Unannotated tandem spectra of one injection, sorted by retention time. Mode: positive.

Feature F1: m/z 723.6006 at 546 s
# Very strong (> 50 %)
723.604
# Medium (5–20 %)
721.204

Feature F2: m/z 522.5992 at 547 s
# Very strong (> 50 %)
522.599
# Weak (≤ 5 %)
270.313

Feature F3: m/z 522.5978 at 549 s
# Very strong (> 50 %)
522.597
# Weak (≤ 5 %)
270.319

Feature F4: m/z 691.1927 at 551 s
# Very strong (> 50 %)
691.193
# Medium (5–20 %)
299.062 357.074 689.234
# Weak (≤ 5 %)
223.063 285.011 300.064 301.055 356.073 358.070

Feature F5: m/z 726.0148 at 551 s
# Very strong (> 50 %)
186.127 723.616
# Strong (20–50 %)
80.949 299.064 300.062

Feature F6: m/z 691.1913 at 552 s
# Very strong (> 50 %)
691.193
# Medium (5–20 %)
299.061 300.064 357.067 689.235
# Weak (≤ 5 %)
223.064 225.060 285.007 301.057 355.068

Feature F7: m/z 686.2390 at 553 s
# Very strong (> 50 %)
299.063 355.071
# Strong (20–50 %)
223.064 297.082 300.063 371.104
# Medium (5–20 %)
281.053 285.011 301.057 356.073

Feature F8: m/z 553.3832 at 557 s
# Very strong (> 50 %)
553.381
# Strong (20–50 %)
550.629 551.632
# Medium (5–20 %)
299.058

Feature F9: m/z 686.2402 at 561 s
# Very strong (> 50 %)
299.062
# Strong (20–50 %)
223.064 297.082 355.071 356.071
# Medium (5–20 %)
225.043 285.007 300.062 301.057 371.100

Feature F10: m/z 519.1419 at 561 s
# Very strong (> 50 %)
299.065
# Strong (20–50 %)
149.043 167.056 300.063 344.979 359.034
# Medium (5–20 %)
225.042 270.316 345.976 415.022

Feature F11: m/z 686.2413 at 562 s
# Very strong (> 50 %)
299.064 355.069
# Strong (20–50 %)
223.065 297.085 300.064 356.073
# Medium (5–20 %)
167.057 285.011 301.058 371.104

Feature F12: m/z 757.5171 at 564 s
# Very strong (> 50 %)
757.519
# Medium (5–20 %)
157.106 447.293 755.449
# Weak (≤ 5 %)
505.328

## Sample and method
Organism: Leptospira
MS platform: maXis
This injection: method: C18 LC-MS/MS positive mode, maXis; strain: Manilae; medium: minimal medium
Study: Leptospira-media-test
Tags: Leptospira media
